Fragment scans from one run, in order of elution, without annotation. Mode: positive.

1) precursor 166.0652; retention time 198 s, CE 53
125.0157 999
89.0388 305
98.9999 165
90.0467 122
63.0233 43

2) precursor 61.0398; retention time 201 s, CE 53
61.0401 999
57.1339 10

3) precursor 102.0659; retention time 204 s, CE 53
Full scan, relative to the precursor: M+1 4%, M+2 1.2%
61.0401 999

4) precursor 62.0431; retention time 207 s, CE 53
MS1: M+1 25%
62.0435 999
62.0371 567

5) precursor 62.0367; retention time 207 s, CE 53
62.0435 999
62.0371 638

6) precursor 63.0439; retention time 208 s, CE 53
63.0443 999
55.4957 10
50.0700 9

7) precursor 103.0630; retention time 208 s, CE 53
61.0401 999
62.0434 483
62.0371 270

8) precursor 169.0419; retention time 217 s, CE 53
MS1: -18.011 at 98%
128.0161 999
127.0127 314
90.0422 306
102.0005 110
100.9970 100
91.0500 93
89.0389 91
64.0267 34

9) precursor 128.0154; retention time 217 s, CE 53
128.0161 999
102.0467 697
90.0424 530
78.0463 291
102.0002 154
95.9485 118
112.9967 113
55.0548 109

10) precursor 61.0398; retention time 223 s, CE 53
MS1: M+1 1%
61.0401 999

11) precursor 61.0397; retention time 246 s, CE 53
61.0401 999

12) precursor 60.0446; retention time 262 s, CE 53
60.0449 999
55.6847 12
55.6040 11

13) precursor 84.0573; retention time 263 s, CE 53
56.0499 999
75.1288 370
68.2178 305
57.1876 300
55.4098 281
55.3661 255

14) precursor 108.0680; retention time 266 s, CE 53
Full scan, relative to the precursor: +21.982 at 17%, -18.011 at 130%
98.2225 999
81.4974 936
102.8936 893
81.5023 873
63.0072 789
58.3134 729

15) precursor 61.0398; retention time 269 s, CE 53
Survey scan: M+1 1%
61.0401 999

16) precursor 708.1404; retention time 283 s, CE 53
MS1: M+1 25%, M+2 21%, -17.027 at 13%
91.9516 999
134.0607 717
169.1844 288
243.0484 285
68.0200 215
50.9638 210
58.0488 196

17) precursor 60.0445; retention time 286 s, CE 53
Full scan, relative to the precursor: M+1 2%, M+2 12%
60.0449 999
55.4281 13
51.1547 10

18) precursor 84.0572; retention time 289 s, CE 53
56.0500 999
55.1354 269

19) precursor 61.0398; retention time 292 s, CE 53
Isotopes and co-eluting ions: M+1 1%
61.0401 999

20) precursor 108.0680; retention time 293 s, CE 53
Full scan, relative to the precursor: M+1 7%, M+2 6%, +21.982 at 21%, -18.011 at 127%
91.9509 999
83.8083 862
83.4614 817
84.2237 752
50.4010 655

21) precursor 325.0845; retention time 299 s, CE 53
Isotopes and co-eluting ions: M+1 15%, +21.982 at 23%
134.0604 999
79.0546 813
162.0554 808
106.0654 773
116.0501 708
199.0488 361
91.9531 359
136.9631 319
166.9819 305
91.9484 274

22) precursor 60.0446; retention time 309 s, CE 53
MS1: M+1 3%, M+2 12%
60.0449 999
53.9262 10
51.2634 10
50.0616 10

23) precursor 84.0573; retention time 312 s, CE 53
56.0500 999
56.9784 109

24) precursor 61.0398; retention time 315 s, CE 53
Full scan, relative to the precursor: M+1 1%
61.0401 999

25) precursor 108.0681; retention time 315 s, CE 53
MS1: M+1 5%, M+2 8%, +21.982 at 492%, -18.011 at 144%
91.9480 999
65.2616 784
77.2440 730
57.8691 718
56.0329 654

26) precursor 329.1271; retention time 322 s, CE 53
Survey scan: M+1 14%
122.0718 999
329.1284 982
81.0449 855
110.0716 450
320.8822 324
222.8204 313

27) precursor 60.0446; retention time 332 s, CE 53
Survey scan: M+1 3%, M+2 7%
60.0448 999
60.0812 217
58.8195 11

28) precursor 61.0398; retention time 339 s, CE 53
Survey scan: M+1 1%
61.0401 999

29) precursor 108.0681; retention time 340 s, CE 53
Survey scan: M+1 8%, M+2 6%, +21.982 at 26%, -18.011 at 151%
68.7116 999
61.4942 973
59.4403 964
95.9974 946
82.8639 925
85.7865 922

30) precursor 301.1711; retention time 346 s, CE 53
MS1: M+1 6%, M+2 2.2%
134.1212 999
92.1105 925
74.0869 504
301.1739 503
245.7747 368
181.1309 330
69.0340 300
60.0344 286

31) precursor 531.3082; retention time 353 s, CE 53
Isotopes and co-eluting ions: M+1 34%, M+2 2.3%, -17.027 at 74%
91.9499 999
142.0776 561
95.8777 548
489.4395 543

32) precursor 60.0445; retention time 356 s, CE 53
60.0448 999
60.0812 234

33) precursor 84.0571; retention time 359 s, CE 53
56.0499 999
53.7328 259

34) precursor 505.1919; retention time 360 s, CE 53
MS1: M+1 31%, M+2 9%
440.1668 999
134.0541 797
122.8615 771
456.1264 687
99.0359 653
62.8906 561

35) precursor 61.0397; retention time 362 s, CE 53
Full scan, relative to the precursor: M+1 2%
61.0401 999

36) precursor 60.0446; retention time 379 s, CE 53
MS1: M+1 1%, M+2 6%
60.0448 999
60.0812 184

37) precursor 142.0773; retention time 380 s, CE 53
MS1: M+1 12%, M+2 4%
142.0782 999
115.0545 694
101.0792 127
116.0585 79
137.8260 78
90.8757 64

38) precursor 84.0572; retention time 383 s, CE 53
56.0501 999
80.0180 228

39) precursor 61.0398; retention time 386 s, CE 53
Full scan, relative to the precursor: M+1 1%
61.0401 999

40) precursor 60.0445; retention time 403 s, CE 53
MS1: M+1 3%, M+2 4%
60.0448 999
60.0812 80

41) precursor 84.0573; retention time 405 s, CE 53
56.0500 999
75.3301 134
71.5467 121
64.4662 118
54.1374 110

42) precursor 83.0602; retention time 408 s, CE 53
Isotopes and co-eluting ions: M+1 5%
83.0605 999

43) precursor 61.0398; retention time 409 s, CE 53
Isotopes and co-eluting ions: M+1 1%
61.0401 999

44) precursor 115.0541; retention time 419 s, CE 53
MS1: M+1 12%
115.0546 999
89.0389 110
65.0389 80
70.0780 40
70.0656 40
83.9800 37
73.0521 33

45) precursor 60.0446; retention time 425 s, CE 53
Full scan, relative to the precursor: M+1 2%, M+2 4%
60.0449 999
60.0812 49

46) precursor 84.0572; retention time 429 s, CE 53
56.0500 999
74.0966 258

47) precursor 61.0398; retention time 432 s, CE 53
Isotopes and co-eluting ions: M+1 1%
61.0401 999

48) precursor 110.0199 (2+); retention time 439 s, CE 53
113.9645 999
72.9373 986
177.4231 967
159.1756 856
176.0512 837
85.4447 810
87.1270 809
85.3471 796
55.4310 647

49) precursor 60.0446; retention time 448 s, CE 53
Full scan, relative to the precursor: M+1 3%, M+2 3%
60.0449 999
60.0812 86

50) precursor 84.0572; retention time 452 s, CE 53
56.0500 999
74.0964 195
72.9564 118
73.0649 116

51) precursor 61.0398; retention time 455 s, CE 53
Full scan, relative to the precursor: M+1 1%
61.0401 999

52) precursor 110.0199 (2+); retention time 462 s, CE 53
82.0654 999
113.9638 950
97.2455 822
131.9738 815
71.1171 691
160.4662 685
213.5746 678
146.6039 670
180.9040 663
102.1557 649

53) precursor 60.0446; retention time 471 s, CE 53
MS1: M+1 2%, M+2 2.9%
60.0449 999
60.0812 103

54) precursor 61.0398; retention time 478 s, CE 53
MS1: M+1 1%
61.0401 999

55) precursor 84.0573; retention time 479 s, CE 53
56.0500 999
74.0965 302

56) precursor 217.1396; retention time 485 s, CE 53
111.0814 999
129.1050 981
217.1407 415
85.0746 271
101.0696 213
98.0780 165
85.0288 122
100.0937 91
170.1317 79
57.0524 73

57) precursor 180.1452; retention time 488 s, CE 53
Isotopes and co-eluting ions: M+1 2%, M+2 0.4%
92.1105 999
180.1462 585
133.1373 316
74.0869 285
56.9427 199
72.9375 150
113.9643 126
60.0578 120
131.9746 62
139.1196 59

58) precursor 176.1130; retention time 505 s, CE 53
129.1050 999
111.0814 618
101.0696 167
98.0779 111
85.0746 78
100.0936 68
57.0524 53

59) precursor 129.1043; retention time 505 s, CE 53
129.1050 999
111.0814 747
101.0696 365
98.0780 229
111.0653 131
57.0525 120
100.0936 90
83.0588 39
55.0368 29
110.0736 27

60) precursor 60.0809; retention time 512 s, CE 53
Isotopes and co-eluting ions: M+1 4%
60.0812 999
60.0449 654

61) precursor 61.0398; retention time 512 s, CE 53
61.0401 999
61.0846 72

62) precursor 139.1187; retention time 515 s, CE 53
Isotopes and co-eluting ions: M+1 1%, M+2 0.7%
92.1105 999
139.1195 30

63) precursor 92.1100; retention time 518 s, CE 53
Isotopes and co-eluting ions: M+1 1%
92.1105 999
74.0869 108
52.0187 58
61.0650 39

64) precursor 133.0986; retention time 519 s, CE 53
87.1000 999
86.0967 236

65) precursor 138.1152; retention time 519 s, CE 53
92.1105 999
91.1071 715
75.0757 70

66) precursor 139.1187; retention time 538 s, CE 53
92.1105 999
74.0869 266
61.0648 101
139.1191 46
74.0908 41

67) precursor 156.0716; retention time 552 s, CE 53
63.0178 999
60.0570 966
109.0636 323
138.0490 176
107.0658 98
77.0278 71
91.0402 62
156.0725 41
78.0675 35

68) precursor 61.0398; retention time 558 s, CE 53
61.0401 999
56.0301 7

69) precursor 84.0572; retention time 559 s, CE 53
56.0500 999
66.7190 212
67.8738 211
51.1606 177
56.3549 161

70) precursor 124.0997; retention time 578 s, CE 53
77.0915 999
59.0681 477
61.0648 80

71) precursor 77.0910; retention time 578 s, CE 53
59.0681 999
77.0915 546
61.0648 382
60.0570 89
57.0525 35

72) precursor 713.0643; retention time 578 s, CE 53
91.9517 999
431.1505 354
282.9545 316
105.9432 298
323.9036 290
104.0919 253
73.0644 241

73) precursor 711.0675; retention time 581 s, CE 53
369.0451 999
380.3776 997
204.0528 865
62.0818 726

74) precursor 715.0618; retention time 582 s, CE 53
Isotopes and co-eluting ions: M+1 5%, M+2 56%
91.9516 999
274.1566 327
481.1551 318
167.9096 244

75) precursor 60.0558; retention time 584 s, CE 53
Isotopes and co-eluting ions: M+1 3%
60.0561 999
60.0812 23

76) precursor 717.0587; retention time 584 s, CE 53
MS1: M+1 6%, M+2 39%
91.9488 999
91.9540 525
566.7119 469
507.8922 448
667.5374 430
277.2041 393

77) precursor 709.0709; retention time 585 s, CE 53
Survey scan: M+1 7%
702.2698 999
671.9523 934
387.0567 879
361.0498 845
105.0480 842
148.8812 793

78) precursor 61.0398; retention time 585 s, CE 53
61.0401 999
58.7652 12
57.4815 10

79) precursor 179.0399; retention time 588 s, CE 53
125.0156 999
91.9496 357
89.0388 317
136.0222 278

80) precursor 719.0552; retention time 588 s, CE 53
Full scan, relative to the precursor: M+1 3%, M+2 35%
91.9509 999
445.0098 334
506.7106 279
144.8407 259
57.9855 254

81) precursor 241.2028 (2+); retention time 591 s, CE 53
58.0656 999
81.0701 208
127.0130 136
128.0164 133
342.2626 56
241.2050 56
123.1176 51
238.4197 45
129.0659 42
102.6447 40

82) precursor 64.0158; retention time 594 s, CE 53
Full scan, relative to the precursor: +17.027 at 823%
64.0186 999
53.0080 397

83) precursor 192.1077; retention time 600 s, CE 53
98.0781 999
145.1000 420
101.0696 392
127.0764 224
130.0679 211
174.0854 149
114.0730 124
70.0556 105
156.0747 63
111.0652 55

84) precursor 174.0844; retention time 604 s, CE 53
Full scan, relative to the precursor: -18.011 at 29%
101.0696 999
130.0680 575
98.0780 365
127.0764 295
70.0556 167
111.0652 166
57.0525 153
156.0748 109
83.0590 63
55.0368 59

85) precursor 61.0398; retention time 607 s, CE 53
61.0401 999
50.2608 11

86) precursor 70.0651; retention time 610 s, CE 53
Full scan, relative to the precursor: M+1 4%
70.0654 999
68.0498 19

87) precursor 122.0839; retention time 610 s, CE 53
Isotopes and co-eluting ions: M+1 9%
75.0759 999
122.0848 135

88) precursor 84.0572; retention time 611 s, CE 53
56.0500 999
61.2447 169
51.1148 165
62.5418 157
54.2093 155
52.2103 129

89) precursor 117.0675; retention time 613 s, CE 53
71.0687 999
70.0654 280
58.0656 114
59.0734 53

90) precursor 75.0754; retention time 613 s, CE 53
75.0759 999
73.0602 17

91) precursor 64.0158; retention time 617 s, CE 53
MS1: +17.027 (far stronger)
64.0185 999
51.6283 542

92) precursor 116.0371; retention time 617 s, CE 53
70.0654 999

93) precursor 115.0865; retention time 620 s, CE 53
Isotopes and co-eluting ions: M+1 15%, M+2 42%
70.0654 999

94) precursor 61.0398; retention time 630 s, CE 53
61.0401 999
59.0433 18
56.0324 16

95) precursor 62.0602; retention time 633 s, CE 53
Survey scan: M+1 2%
62.0605 999

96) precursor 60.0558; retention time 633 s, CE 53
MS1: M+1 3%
60.0561 999
60.0812 63

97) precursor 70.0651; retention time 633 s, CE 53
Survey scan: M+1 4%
70.0654 999
68.0498 18

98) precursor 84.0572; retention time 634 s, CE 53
56.0499 999
55.0546 492

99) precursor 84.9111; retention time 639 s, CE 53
84.9115 999

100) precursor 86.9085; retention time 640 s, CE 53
86.9090 999

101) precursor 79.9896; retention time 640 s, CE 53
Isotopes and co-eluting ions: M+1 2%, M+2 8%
54.0349 999
65.8404 828

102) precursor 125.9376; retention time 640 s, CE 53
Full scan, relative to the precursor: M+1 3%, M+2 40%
84.9115 999
81.0451 30

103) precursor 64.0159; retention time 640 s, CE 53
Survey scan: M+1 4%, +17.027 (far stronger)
64.0186 999
54.1538 828
57.1809 721

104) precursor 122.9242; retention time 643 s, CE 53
80.0499 999
95.0686 830
96.0749 826
68.0577 591
67.0513 298
52.9191 168

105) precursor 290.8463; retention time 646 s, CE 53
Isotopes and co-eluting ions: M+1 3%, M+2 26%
122.9250 999
206.8865 194

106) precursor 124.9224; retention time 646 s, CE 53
89.0389 999
98.8851 596

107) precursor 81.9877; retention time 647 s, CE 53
71.9903 999
63.7547 842
64.6843 836
67.8660 807
60.5776 790

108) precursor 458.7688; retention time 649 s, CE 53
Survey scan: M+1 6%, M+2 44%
122.9249 999
290.8479 599
206.8871 262
91.9530 87
91.9483 58
327.3261 51
195.1362 50
316.6675 46
89.0682 42
114.9658 40

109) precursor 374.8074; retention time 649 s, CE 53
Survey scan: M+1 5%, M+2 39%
206.8860 999
91.9520 842
89.5851 739
110.6705 719
299.5840 696
243.3064 675
107.7773 674
126.4936 642

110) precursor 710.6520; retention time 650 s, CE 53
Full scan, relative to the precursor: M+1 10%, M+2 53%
122.9249 999
458.7717 401
542.7328 226
91.9488 158
544.6981 57
290.8497 56
572.6320 54
300.2825 54
431.6870 52
100.8773 49

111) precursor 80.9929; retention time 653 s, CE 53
54.0344 999
53.9980 148
65.9400 38

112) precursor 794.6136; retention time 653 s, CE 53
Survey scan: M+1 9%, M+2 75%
122.9252 999
91.9504 339
542.7333 295
458.7756 242
620.6738 231
371.9290 216
91.9125 190
105.8691 173
56.9100 163

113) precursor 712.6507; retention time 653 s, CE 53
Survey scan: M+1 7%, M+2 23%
122.9247 999
460.7685 349
504.0775 255
536.0350 226
305.1310 215
182.2133 202
217.0729 196
118.8699 195

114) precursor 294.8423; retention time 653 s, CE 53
91.9527 999
70.0518 307
53.9659 255
147.0110 244

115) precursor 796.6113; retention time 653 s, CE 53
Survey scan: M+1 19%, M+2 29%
91.9534 999
122.9251 970
91.9474 572
778.4846 410
502.5349 394
459.3972 366
115.0523 331
67.9258 328
61.9028 310

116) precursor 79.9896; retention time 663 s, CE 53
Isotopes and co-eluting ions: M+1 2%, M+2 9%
53.0220 999
56.9022 917
63.1378 768
55.6013 755

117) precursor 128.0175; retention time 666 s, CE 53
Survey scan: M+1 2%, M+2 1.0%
128.0181 999
110.0076 653
82.0656 611
55.0547 351

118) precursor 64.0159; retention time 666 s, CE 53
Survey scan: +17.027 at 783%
64.0185 999
56.1030 558
55.9974 488
50.2930 487
59.1961 439

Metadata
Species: Rattus norvegicus
Mass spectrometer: Thermo Q Exactive Orbitrap
Preparation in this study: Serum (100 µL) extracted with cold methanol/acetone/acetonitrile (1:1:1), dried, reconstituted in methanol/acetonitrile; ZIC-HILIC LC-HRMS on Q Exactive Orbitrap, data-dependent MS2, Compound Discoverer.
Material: serum
Health: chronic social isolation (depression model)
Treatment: vehicle (saline)
Time: 3 weeks treatment
Run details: group: Chronic social isolation
Dataset: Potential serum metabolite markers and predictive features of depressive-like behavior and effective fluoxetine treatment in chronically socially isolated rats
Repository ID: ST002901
